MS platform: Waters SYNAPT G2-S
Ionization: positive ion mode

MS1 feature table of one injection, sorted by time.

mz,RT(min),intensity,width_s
412.170,5.18,1.3e3,7
127.039,5.18,1.2e3,14
391.711,5.18,6.6e2,6
546.748,5.18,6.2e2,16
403.225,5.18,5.0e2,17
271.066,5.18,4.6e2,11
464.219,5.18,4.5e2,5
267.135,5.20,1.5e3,34
311.073,5.20,1.1e3,6
389.201,5.20,6.8e2,8
432.207,5.20,5.4e2,6
298.140,5.20,5.4e2,17
436.757,5.20,5.1e2,22
284.472,5.20,4.4e2,9
320.122,5.22,2.2e3,15
159.068,5.22,1.3e3,81
224.128,5.22,9.0e2,8
294.143,5.22,5.4e2,23
317.125,5.22,5.3e2,13
247.130,5.22,4.7e2,10
333.156,5.23,8.6e3,7
209.092,5.23,5.3e3,8
446.224,5.23,2.4e3,8
468.206,5.23,2.0e3,7
355.138,5.23,2.0e3,6
152.057,5.23,1.9e3,8
306.145,5.23,1.7e3,8
316.130,5.23,1.7e3,6
289.118,5.23,1.4e3,8
186.022,5.23,8.2e2,54
367.161,5.23,7.2e2,10
389.143,5.23,6.5e2,7
357.037,5.23,6.0e2,7
447.211,5.23,5.6e2,12
540.039,5.23,5.4e2,18
460.313,5.23,5.3e2,4
433.229,5.25,2.7e3,4
669.106,5.25,2.4e3,8
691.088,5.25,1.3e3,8
254.010,5.25,1.1e3,26
